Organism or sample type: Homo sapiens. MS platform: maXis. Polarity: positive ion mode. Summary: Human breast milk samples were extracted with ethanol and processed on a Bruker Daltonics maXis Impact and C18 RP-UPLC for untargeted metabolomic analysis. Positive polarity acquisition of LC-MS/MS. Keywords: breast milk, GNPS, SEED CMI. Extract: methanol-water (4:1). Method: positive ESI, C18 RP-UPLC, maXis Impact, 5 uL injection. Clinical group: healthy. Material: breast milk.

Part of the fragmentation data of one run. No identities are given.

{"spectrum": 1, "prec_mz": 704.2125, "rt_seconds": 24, "MZ": [365.1050, 362.0964, 163.0597, 366.1095, 325.1134, 353.0920, 145.0497, 363.1008, 272.0638, 281.0706, 343.1241], "I": [999, 374, 173, 67, 66, 59, 55, 32, 25, 23, 21]}

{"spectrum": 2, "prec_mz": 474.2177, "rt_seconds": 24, "MZ": [132.1013, 86.0968, 163.0572, 133.1030, 145.0490, 280.0923, 91.0372, 258.1128, 368.9109, 130.0495, 212.1770, 244.9209, 134.0433, 127.0390, 226.0971, 97.0340, 279.0352, 132.0747], "I": [999, 282, 193, 174, 138, 100, 67, 52, 51, 48, 45, 43, 43, 42, 41, 36, 34, 32]}

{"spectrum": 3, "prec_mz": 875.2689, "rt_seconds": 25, "MZ": [362.0966, 533.1534, 363.0993, 533.6583, 353.0906], "I": [999, 111, 82, 38, 32]}

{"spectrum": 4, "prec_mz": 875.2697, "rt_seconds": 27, "MZ": [362.0963, 533.1528, 363.0984, 533.6562, 353.0906, 364.0977, 534.1573, 272.0642], "I": [999, 100, 81, 55, 49, 25, 24, 24]}

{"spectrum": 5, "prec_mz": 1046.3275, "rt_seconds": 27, "MZ": [362.0964, 533.1550, 533.6556, 365.1041, 363.0983, 534.1566, 325.1121, 343.1248, 163.0590], "I": [999, 411, 149, 92, 87, 78, 53, 43, 33]}

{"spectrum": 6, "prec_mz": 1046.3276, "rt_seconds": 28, "MZ": [362.0963, 533.1536, 365.1053, 533.6526, 363.0989, 534.1554, 163.0592, 325.1127, 343.1203], "I": [999, 405, 143, 125, 95, 72, 47, 43, 38]}

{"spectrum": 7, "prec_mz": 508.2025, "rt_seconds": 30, "MZ": [120.0811, 166.0855, 365.1074, 103.0531, 131.0482, 121.0835, 167.0892, 145.0502, 149.0602, 163.0564, 107.0494, 347.0949], "I": [999, 664, 168, 83, 77, 70, 70, 58, 47, 34, 29, 24]}

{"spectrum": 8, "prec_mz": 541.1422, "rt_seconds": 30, "MZ": [277.0024, 397.0413, 379.0318, 295.0109, 278.0036, 361.0741, 337.0178, 216.9787, 145.0505, 127.0398, 289.0039, 190.0174, 398.0509, 234.9903, 198.9681, 319.0133, 301.0063, 97.0302, 370.0879, 228.9771, 343.0029, 258.9875, 439.0502, 275.0039, 331.0067, 361.0181, 271.0609, 462.3910], "I": [999, 552, 443, 293, 238, 165, 154, 137, 125, 121, 118, 115, 113, 110, 107, 101, 97, 96, 91, 79, 77, 75, 75, 72, 69, 69, 67, 66]}

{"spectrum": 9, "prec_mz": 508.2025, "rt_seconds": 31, "MZ": [120.0802, 166.0875, 365.1053, 121.0846, 131.0504, 149.0559, 163.0608, 145.0483, 167.0836, 138.0501, 103.0583, 87.0443, 85.0310, 97.0347, 261.1140], "I": [999, 521, 167, 131, 69, 56, 54, 52, 43, 29, 26, 25, 23, 23, 20]}

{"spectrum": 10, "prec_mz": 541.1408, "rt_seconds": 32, "MZ": [277.0010, 397.0444, 337.0211, 379.0322, 295.0078, 174.9672, 163.0610, 278.0063, 289.0606, 399.0441, 280.0474, 499.0797, 289.0059, 319.0103, 253.0362, 331.0135, 370.0809, 361.0755, 228.9779, 198.9674, 145.0482, 279.0345, 300.9958, 234.9917, 401.0470, 216.9839, 208.0323, 400.2189], "I": [999, 520, 307, 265, 228, 188, 157, 135, 124, 120, 116, 113, 99, 99, 92, 89, 88, 84, 77, 77, 75, 75, 71, 69, 68, 65, 64, 64]}

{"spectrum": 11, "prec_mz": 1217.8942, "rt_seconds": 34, "MZ": [533.1541, 362.0969, 533.6567, 365.1059, 534.1620, 363.0995, 704.2059, 343.1270, 704.7180, 325.1115, 360.1523, 876.2954, 877.3035, 534.6647, 163.0586, 535.1472, 705.2348, 353.0858, 705.1933], "I": [999, 935, 469, 163, 141, 119, 112, 98, 82, 78, 54, 53, 41, 34, 31, 30, 25, 21, 21]}

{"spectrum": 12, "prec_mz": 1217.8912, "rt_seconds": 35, "MZ": [362.0975, 533.1546, 533.6558, 365.1081, 534.1552, 325.1123, 363.1003, 704.2201, 360.1464, 343.1231, 704.7109, 876.2950, 535.1646, 534.6651, 707.2270, 326.1155, 163.0639, 512.1884, 364.0899, 145.0502, 603.1556, 705.2320, 537.1497], "I": [999, 922, 343, 186, 169, 152, 139, 91, 88, 73, 69, 67, 57, 57, 51, 41, 39, 37, 29, 28, 27, 24, 21]}

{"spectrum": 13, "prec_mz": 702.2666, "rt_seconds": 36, "MZ": [362.0968, 163.0596, 325.1117, 353.0907, 145.0502, 365.1053, 272.0645, 281.0709, 363.1011, 344.0839, 343.1252, 191.0401, 127.0380, 164.0615, 321.0469, 200.0416, 263.0555, 91.0393], "I": [999, 347, 158, 158, 152, 136, 108, 69, 50, 43, 35, 33, 33, 31, 30, 26, 21, 21]}

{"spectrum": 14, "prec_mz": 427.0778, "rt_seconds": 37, "MZ": [279.0381, 261.0287, 185.0144, 237.0255, 262.0329, 280.0417, 189.0062, 219.0204, 195.0129, 177.0072, 207.0142, 170.9889, 98.9727, 191.0340, 114.9924, 165.0152, 152.9889, 297.0441, 401.0425, 135.0134, 213.0074, 119.0051, 195.9977, 177.0448, 362.0578, 179.0204, 255.0104, 161.0544], "I": [999, 821, 216, 203, 179, 165, 161, 148, 147, 145, 128, 127, 97, 93, 92, 85, 82, 81, 76, 75, 75, 74, 72, 72, 69, 67, 66, 65]}

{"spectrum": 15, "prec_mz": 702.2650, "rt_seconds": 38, "MZ": [362.0970, 163.0609, 353.0939, 145.0500, 365.1061, 325.1124, 281.0681, 363.0983, 127.0390, 272.0641, 321.0503, 263.0575, 343.1204, 344.0900, 91.0397], "I": [999, 295, 181, 136, 132, 101, 83, 56, 56, 50, 37, 31, 31, 29, 22]}

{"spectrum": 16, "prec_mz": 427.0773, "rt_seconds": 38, "MZ": [279.0396, 261.0284, 189.0061, 170.9939, 237.0296, 194.9943, 177.0083, 281.0692, 222.0117, 297.0499, 207.0207, 362.0826, 262.0314, 179.0231, 299.0515, 158.9919, 357.2265, 171.9964, 109.0283, 182.0330, 140.9836, 219.1518, 185.0410, 144.0268, 272.0705, 138.0524, 321.0492, 159.0116], "I": [999, 519, 192, 189, 181, 147, 141, 129, 117, 102, 100, 95, 91, 90, 89, 82, 79, 72, 71, 67, 65, 65, 64, 58, 58, 57, 57, 55]}

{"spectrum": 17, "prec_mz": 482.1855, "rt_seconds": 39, "MZ": [140.0677, 261.0234, 225.0373, 148.9965, 234.9946, 175.0208, 228.9889, 141.0608, 339.0811, 216.9976, 291.9977, 277.0042, 183.9750, 161.0198, 194.9713, 217.0202], "I": [999, 155, 103, 87, 86, 81, 68, 64, 64, 60, 58, 57, 56, 55, 54, 54]}

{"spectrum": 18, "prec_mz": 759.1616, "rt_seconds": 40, "MZ": [483.1017, 321.0491, 603.1491, 279.0361, 437.0573, 435.0522, 417.0510, 261.0252, 484.1050, 419.0408, 604.1454, 322.0482, 332.0925, 418.0525, 281.0763, 393.0883, 297.0494, 478.9630, 543.1108, 127.0370, 441.0890, 436.0634, 543.1556, 303.0365, 395.0754, 370.0868, 561.0041, 451.0538], "I": [999, 819, 509, 395, 366, 354, 325, 254, 209, 123, 118, 88, 81, 75, 74, 74, 65, 65, 63, 61, 61, 60, 59, 56, 56, 55, 55, 54]}

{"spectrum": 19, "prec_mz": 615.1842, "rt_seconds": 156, "MZ": [337.1041, 338.1078, 301.0702, 527.0688, 229.0237, 403.3811, 339.0308], "I": [999, 176, 145, 23, 22, 22, 21]}

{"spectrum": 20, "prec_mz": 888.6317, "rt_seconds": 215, "MZ": [286.1764, 183.1490, 211.1445, 120.0823, 219.1129, 287.1796, 191.1216, 171.0750, 212.1460, 302.1730, 785.7806, 201.0883, 129.1000, 288.1810, 440.2089, 284.1596, 287.2116, 885.8801, 258.1533, 676.3374, 774.0539, 780.2479, 609.2941, 592.8060, 637.8307, 243.1044, 841.7342, 591.5364], "I": [999, 259, 256, 243, 219, 158, 90, 64, 58, 56, 55, 53, 49, 47, 44, 44, 42, 40, 40, 40, 38, 38, 37, 36, 35, 35, 35, 34]}

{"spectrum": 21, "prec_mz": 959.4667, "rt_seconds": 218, "MZ": [286.1758, 211.1440, 183.1484, 287.1820, 858.4068, 859.4078, 858.8938, 189.1258, 171.1122, 212.1455, 385.2432, 284.1623, 184.1547, 859.9070, 729.3679, 143.1174, 288.1844], "I": [999, 213, 202, 93, 58, 52, 49, 45, 41, 36, 29, 28, 23, 22, 21, 20, 20]}

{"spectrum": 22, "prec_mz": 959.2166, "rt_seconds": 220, "MZ": [286.1748, 211.1423, 183.1477, 189.1224, 184.1539, 287.1776, 858.3884, 386.2476, 858.4491, 887.9349, 729.3352, 284.1646, 805.3667, 858.9075, 507.9395, 787.6143, 116.0805, 710.6511, 642.0012, 888.6927, 214.1301, 930.9414, 826.7158, 859.1536, 657.2732, 86.0974, 190.1324, 845.6669], "I": [999, 348, 330, 230, 101, 71, 64, 63, 57, 56, 51, 50, 49, 47, 45, 45, 44, 44, 41, 40, 40, 39, 38, 38, 37, 37, 37, 37]}

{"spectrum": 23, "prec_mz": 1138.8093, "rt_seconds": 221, "MZ": [286.1774, 1138.8049, 287.1750, 211.1424, 189.1257, 183.1469, 1067.7609, 1009.4866, 365.1037, 1067.2753, 212.1488, 385.2581, 332.2109, 790.4205, 311.0774, 1010.2406, 430.2368, 992.7352, 131.1124, 1010.9863, 773.8593, 1042.8121, 832.4183, 687.3969, 177.0683, 872.9633, 184.1735, 589.2985], "I": [999, 236, 193, 182, 141, 122, 91, 80, 80, 78, 67, 57, 56, 54, 53, 53, 52, 46, 45, 45, 43, 43, 43, 42, 41, 40, 39, 38]}

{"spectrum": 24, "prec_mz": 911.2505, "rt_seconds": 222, "MZ": [286.1762, 183.1504, 233.1642, 287.1812, 211.1457, 120.0807, 261.1594, 184.1490, 385.2459, 212.1509, 332.1981, 86.0979, 189.1234, 529.2632, 234.1717, 718.3857, 258.1457, 270.1436, 675.8539, 284.1650, 789.4082, 285.1160, 262.1576, 804.1901, 743.3795, 800.6288, 320.1621, 387.1677], "I": [999, 332, 274, 158, 142, 119, 84, 73, 61, 55, 54, 43, 37, 33, 32, 31, 30, 30, 29, 28, 27, 27, 27, 25, 24, 24, 23, 23]}

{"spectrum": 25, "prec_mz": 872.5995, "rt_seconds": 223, "MZ": [286.1760, 183.1489, 157.1331, 211.1430, 287.1803, 129.1014, 244.0930, 185.1289, 158.1362, 189.1247, 428.2123, 197.1276, 512.7838, 313.1909, 240.1423, 227.0653, 184.1509, 429.2216, 843.4327, 683.3729, 521.7805, 494.2259, 213.1590, 385.2442, 867.6108, 252.1283, 102.0566, 143.0857], "I": [999, 389, 382, 333, 150, 123, 107, 97, 80, 77, 75, 59, 54, 45, 44, 43, 42, 42, 42, 40, 39, 39, 39, 38, 36, 36, 34, 33]}

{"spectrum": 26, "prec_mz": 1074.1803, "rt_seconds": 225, "MZ": [286.1754, 211.1437, 287.1801, 183.1519, 212.1468, 402.2442, 845.7157, 979.4849, 939.7491, 774.9938, 979.7985, 751.6548, 979.1083, 940.1034, 365.1009, 940.4462, 197.1215, 1068.5201, 908.1143, 288.1769, 401.2406, 859.6836, 739.9541, 896.5479, 586.8490, 581.7753, 896.1396, 730.3085], "I": [999, 224, 171, 142, 85, 58, 57, 50, 48, 46, 45, 44, 42, 39, 38, 38, 37, 37, 36, 36, 33, 33, 33, 32, 32, 31, 30, 29]}

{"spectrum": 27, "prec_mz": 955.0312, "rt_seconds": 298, "MZ": [226.1185, 183.1499, 211.1438, 198.1237, 323.1702, 453.2431, 245.1275, 716.3603, 629.3198, 354.1761, 115.0860, 436.2523, 624.3721, 698.3542, 339.2044, 227.1062, 268.1653, 169.1332, 136.0749, 340.1607, 410.2399, 473.2386, 226.1513, 578.2997, 209.0934, 318.1446, 598.3036, 889.5468], "I": [999, 317, 270, 236, 201, 194, 188, 185, 183, 178, 175, 163, 160, 157, 156, 147, 139, 136, 130, 127, 127, 121, 116, 110, 105, 102, 101, 97]}

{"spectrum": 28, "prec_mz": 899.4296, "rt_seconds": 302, "MZ": [226.1192, 211.1463, 183.1494, 136.0756, 453.2455, 115.0858, 198.1243, 354.1745, 217.1329, 227.1036, 410.2419, 716.3538, 226.1517, 318.1448, 387.1997, 340.1685, 233.1299, 204.0852, 624.3684, 169.0962, 201.1251, 323.1734, 437.2170, 110.0700, 717.3622, 325.1862, 889.5475, 212.1449], "I": [999, 558, 476, 320, 295, 294, 292, 239, 238, 237, 228, 193, 178, 172, 166, 160, 159, 150, 150, 148, 148, 146, 142, 138, 135, 130, 130, 127]}

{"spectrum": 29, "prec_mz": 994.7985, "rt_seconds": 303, "MZ": [226.1171, 183.1488, 211.1441, 436.2552, 198.1233, 226.1553, 354.1763, 217.1349, 261.1199, 323.1700, 716.3526, 340.1621, 245.1296, 199.1094, 410.2376, 324.2265, 697.3709, 500.2800, 598.3045, 282.1802, 578.3138, 110.0715, 169.0957, 437.2592, 453.2435, 625.3796, 129.0992, 120.0815], "I": [999, 569, 516, 233, 216, 209, 172, 172, 165, 161, 158, 155, 153, 151, 150, 150, 149, 141, 132, 132, 127, 125, 123, 121, 121, 118, 117, 114]}

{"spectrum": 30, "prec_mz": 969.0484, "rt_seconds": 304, "MZ": [226.1179, 183.1482, 211.1450, 624.3676, 245.1275, 169.1332, 261.1276, 436.2580, 198.1254, 453.2442, 340.1668, 470.2401, 115.0885, 169.0949, 268.1631, 354.1715, 323.1657, 776.4684, 324.2229, 226.1600, 318.1433, 197.1254, 889.5487, 325.1844, 367.2305, 209.0927, 511.2870, 716.3598], "I": [999, 466, 317, 237, 208, 203, 184, 178, 176, 164, 162, 159, 156, 152, 147, 142, 135, 134, 126, 122, 122, 121, 117, 117, 115, 113, 110, 109]}

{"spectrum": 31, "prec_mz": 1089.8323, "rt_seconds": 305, "MZ": [226.1172, 183.1485, 211.1440, 198.1279, 268.1632, 323.1710, 136.0740, 566.3377, 410.2412, 354.1714, 110.0717, 436.2566, 344.1971, 226.1564, 120.0785, 367.2274, 453.2428, 327.1688, 115.0852, 261.1229, 342.1848, 200.1380, 129.1013, 199.1126, 318.1493, 340.1968, 598.3002, 862.4880], "I": [999, 795, 440, 385, 329, 322, 310, 292, 289, 287, 245, 239, 233, 223, 217, 215, 208, 194, 192, 190, 186, 185, 184, 183, 181, 179, 174, 173]}

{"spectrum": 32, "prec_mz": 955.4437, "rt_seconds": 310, "MZ": [226.1182, 211.1435, 183.1463, 436.2494, 227.1186, 716.3593, 198.1249, 199.0733, 354.1712, 697.3661, 453.2437, 86.0985, 340.1740, 197.1250, 410.2364, 408.2600, 357.1854, 226.1588, 323.1725, 318.1417, 261.1240, 784.4399, 578.3129, 511.2990, 327.1672, 911.4956, 184.1547, 698.3704], "I": [999, 600, 554, 319, 301, 252, 240, 231, 214, 198, 197, 195, 194, 193, 191, 189, 188, 182, 180, 171, 168, 168, 165, 164, 161, 157, 155, 155]}

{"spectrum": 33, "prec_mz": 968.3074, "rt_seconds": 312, "MZ": [226.1189, 211.1451, 354.1759, 183.1494, 115.0877, 203.1209, 227.1218, 470.2404, 511.2893, 624.3640, 226.1541, 598.2955, 200.1397, 155.1170, 198.1260, 159.0931, 862.4985, 473.2340, 322.1739, 453.2462, 697.3632, 323.1687, 228.1342, 325.1865, 339.1937, 507.2235, 257.1233, 217.1295], "I": [999, 418, 360, 332, 306, 298, 292, 279, 244, 242, 241, 208, 206, 206, 204, 192, 191, 184, 183, 181, 179, 172, 165, 159, 159, 153, 153, 142]}

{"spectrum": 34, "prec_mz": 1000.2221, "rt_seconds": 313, "MZ": [226.1175, 211.1441, 354.1759, 268.1251, 183.1491, 453.2486, 323.1714, 399.2199, 169.1325, 286.1397, 729.3986, 198.1218, 268.1653, 552.3123, 129.1025, 363.1986, 233.1280, 436.2526, 327.1623, 245.1239, 604.3352, 197.1279, 205.1189, 185.0929, 282.1794, 381.2125, 159.0952, 624.3794], "I": [999, 407, 324, 245, 234, 216, 185, 173, 168, 167, 164, 153, 150, 143, 142, 142, 140, 139, 138, 137, 137, 132, 130, 130, 123, 122, 121, 121]}

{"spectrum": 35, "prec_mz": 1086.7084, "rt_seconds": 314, "MZ": [226.1178, 211.1455, 268.1301, 183.1494, 436.2552, 381.2123, 624.3718, 286.1402, 399.2231, 323.1745, 327.1654, 453.2400, 169.1319, 101.0690, 280.1656, 1059.6146, 382.2126, 110.0719, 354.1787, 507.2196, 426.2418, 947.5353, 200.1371, 197.1259, 572.8412, 363.1997, 257.1198, 371.2255], "I": [999, 750, 623, 552, 523, 494, 471, 422, 407, 332, 297, 289, 259, 257, 256, 253, 236, 229, 229, 228, 225, 220, 219, 216, 209, 208, 187, 181]}

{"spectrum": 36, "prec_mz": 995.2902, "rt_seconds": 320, "MZ": [226.1175, 183.1493, 211.1449, 354.1764, 624.3712, 217.1382, 339.2054, 436.2521, 327.1646, 233.1296, 227.1219, 508.2541, 437.2703, 511.2934, 169.1336, 136.0752, 355.1790, 197.1283, 946.5256, 268.1601, 199.1093, 604.8490, 245.1249, 309.1588, 470.2429, 198.1234, 101.0695, 226.1612], "I": [999, 628, 419, 404, 324, 227, 221, 219, 206, 196, 188, 186, 185, 183, 179, 172, 170, 163, 162, 161, 149, 145, 145, 143, 141, 140, 139, 138]}

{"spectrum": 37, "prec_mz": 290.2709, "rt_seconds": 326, "MZ": [242.2468, 290.2691, 272.2602, 98.0617, 243.2501, 238.1109, 176.0208, 190.0423, 193.0836, 194.9286, 197.0454, 88.0773, 163.1521, 151.8852, 171.0682, 201.0103, 215.0334, 196.2034, 266.9559, 244.2537, 233.0715, 175.0559], "I": [999, 224, 134, 91, 87, 82, 78, 75, 74, 68, 68, 67, 67, 61, 59, 59, 58, 57, 56, 55, 54, 52]}

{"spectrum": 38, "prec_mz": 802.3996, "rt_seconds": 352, "MZ": [337.2732, 220.0373, 338.2765, 250.0463, 556.3075, 604.3322, 152.0670, 557.3133, 767.3730, 339.2821, 784.3813, 430.1050, 294.0734, 188.0911, 268.0638, 392.1716], "I": [999, 250, 178, 67, 61, 33, 28, 28, 25, 24, 24, 22, 20, 20, 20, 20]}

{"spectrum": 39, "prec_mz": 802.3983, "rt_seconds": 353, "MZ": [337.2733, 220.0367, 338.2789, 556.2998, 268.0595, 466.1294, 448.1305, 430.1097, 286.0700, 250.0470, 142.0277, 221.0376, 152.0733, 557.3186, 586.3050, 163.1449], "I": [999, 246, 244, 73, 52, 52, 44, 40, 40, 39, 37, 36, 34, 28, 22, 22]}

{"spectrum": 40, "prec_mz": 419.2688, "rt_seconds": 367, "MZ": [265.1325, 247.1209, 229.1118, 211.1019, 283.1418, 266.1362, 248.1237, 267.1400, 212.1020, 230.1169, 249.1182], "I": [999, 574, 183, 173, 113, 99, 70, 43, 24, 24, 22]}

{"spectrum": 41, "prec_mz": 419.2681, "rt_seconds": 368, "MZ": [265.1311, 247.1210, 229.1102, 211.1003, 283.1418, 266.1333, 248.1300, 267.1425, 326.1502, 344.0063, 285.0557, 229.0634, 155.0390, 212.1019, 398.2312, 419.2628, 163.0322, 258.9124, 115.0501, 385.8008, 333.1885, 134.0094, 167.0248, 339.2327, 206.9818, 325.1483, 359.0616, 240.9853], "I": [999, 445, 215, 135, 131, 130, 41, 35, 32, 30, 29, 27, 26, 25, 25, 25, 25, 25, 24, 24, 24, 23, 23, 23, 22, 22, 22, 22]}

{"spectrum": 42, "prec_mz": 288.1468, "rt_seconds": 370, "MZ": [265.1306, 247.1264, 211.0962, 283.1396, 229.1118, 267.1447, 249.1557, 142.9566, 112.9909, 159.0073, 152.0222, 263.0918, 213.1121, 215.0883, 272.1160, 206.9801, 197.0882, 201.0421, 116.9171, 191.0211, 185.0510, 217.1980, 130.9999], "I": [999, 312, 173, 128, 115, 78, 76, 71, 62, 59, 58, 57, 55, 53, 53, 52, 48, 45, 44, 44, 43, 43, 42]}

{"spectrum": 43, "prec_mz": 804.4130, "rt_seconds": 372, "MZ": [339.2874, 340.2924, 220.0367, 152.0689, 466.1281, 337.2763, 359.2686, 588.3444, 591.6508, 804.4177, 163.9765, 522.2886, 559.3242, 366.8452, 167.0217, 122.0589, 210.9836, 436.8645, 621.4976, 556.3024, 304.9094, 645.2458, 429.1156, 134.0399, 505.2542, 584.3060, 657.2221, 284.8881], "I": [999, 587, 479, 128, 119, 114, 86, 79, 79, 79, 73, 70, 67, 64, 63, 59, 59, 59, 57, 57, 56, 55, 55, 54, 54, 54, 53, 51]}

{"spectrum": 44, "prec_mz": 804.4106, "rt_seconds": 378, "MZ": [339.2871, 558.3184, 559.3175, 152.0696, 606.3318, 540.3061, 340.2927, 188.0895, 122.0616, 220.0361, 541.3031, 589.3233, 184.0701, 588.3309, 560.3264, 140.0679, 170.0779, 804.4189, 480.3018, 341.2930, 250.0469, 624.3500, 768.3802, 542.3012, 268.0599, 295.0725, 500.2722, 531.2227], "I": [999, 735, 261, 197, 194, 184, 178, 164, 100, 99, 96, 96, 92, 89, 87, 83, 81, 81, 74, 69, 59, 53, 50, 42, 37, 37, 37, 37]}

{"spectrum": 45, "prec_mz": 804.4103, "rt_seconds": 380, "MZ": [339.2901, 558.3179, 559.3201, 340.2915, 540.3125, 220.0370, 190.8850, 589.3250, 588.3406, 188.0941, 541.3053, 560.3231, 140.0773, 542.3236, 368.1569, 535.1461, 483.2659, 768.4058, 506.7472, 606.3608, 153.0696, 786.4112, 126.0612, 694.0596, 316.9636, 149.0624, 571.3099, 431.2067], "I": [999, 903, 397, 354, 232, 213, 183, 181, 154, 147, 140, 120, 113, 91, 84, 83, 82, 82, 80, 78, 76, 76, 76, 76, 75, 74, 74, 73]}

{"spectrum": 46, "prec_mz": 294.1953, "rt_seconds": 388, "MZ": [275.1508, 167.0220, 257.1409, 131.0006, 149.0135, 239.1308, 223.0482, 258.1417, 257.2102, 98.9777, 276.1579, 273.1336, 171.0152, 107.9762, 109.0622, 243.1155, 175.1093, 193.0729, 228.1326, 135.0553, 102.9966, 175.0230, 150.0116, 208.0597, 261.1442, 168.0236, 205.0373, 222.1208], "I": [999, 441, 418, 369, 349, 226, 200, 100, 77, 74, 71, 70, 67, 66, 65, 64, 63, 63, 62, 58, 55, 54, 52, 51, 51, 50, 48, 48]}

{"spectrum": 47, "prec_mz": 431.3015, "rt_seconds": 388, "MZ": [223.0481, 275.1542, 331.1794, 349.1898, 130.9999, 167.0234, 293.1631, 294.1963, 149.0123, 203.1106, 112.0277, 350.1944, 257.1403, 257.2050, 276.1552, 367.1997, 239.1345, 183.1747, 224.0539, 277.1516, 313.1694, 332.1828, 294.6860, 311.1740, 294.1621, 95.0885, 258.2102, 132.9969], "I": [999, 873, 759, 683, 452, 410, 400, 360, 319, 274, 252, 244, 190, 174, 173, 163, 161, 148, 145, 120, 112, 112, 104, 98, 95, 94, 89, 82]}

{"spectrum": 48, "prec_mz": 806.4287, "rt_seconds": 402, "MZ": [341.3037, 560.3353, 561.3360, 220.0348, 140.0683, 342.3102, 542.3251, 590.3433, 152.0702, 294.0731, 188.0923, 770.4077, 605.5421, 221.0358, 432.6908, 381.1246, 482.3147, 806.4400, 323.2235, 353.1988, 592.3600, 591.3453, 140.0929, 244.9582, 735.4065, 170.0876, 572.3315, 472.9549], "I": [999, 611, 214, 192, 172, 171, 171, 152, 150, 144, 107, 92, 78, 72, 72, 68, 65, 65, 63, 62, 62, 61, 60, 59, 58, 58, 58, 55]}

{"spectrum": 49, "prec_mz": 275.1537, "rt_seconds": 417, "MZ": [275.1526, 257.1422, 239.1344, 258.1446, 241.1330, 189.0811, 223.1548, 242.1738, 197.0908, 236.0013, 120.9817, 187.0251, 203.0853, 225.1337, 240.1362, 166.0137, 202.0205, 160.0917, 165.0136, 158.0094, 219.1897, 203.1136, 213.0951, 170.0808, 175.0289, 227.1395], "I": [999, 238, 166, 47, 24, 21, 21, 20, 18, 17, 16, 14, 14, 13, 13, 12, 12, 12, 12, 12, 12, 11, 11, 11, 11, 11]}

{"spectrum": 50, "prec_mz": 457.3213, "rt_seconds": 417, "MZ": [275.1525, 293.1631, 257.1437, 239.1323, 276.1566, 277.1869, 311.1734, 258.1454, 294.1667, 240.1339, 277.1560], "I": [999, 468, 239, 158, 130, 68, 64, 57, 36, 25, 20]}

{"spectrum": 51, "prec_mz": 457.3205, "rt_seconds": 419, "MZ": [275.1530, 293.1637, 257.1417, 239.1320, 276.1565, 277.1886, 311.1719, 294.1624, 258.1462], "I": [999, 550, 259, 127, 122, 83, 54, 52, 27]}
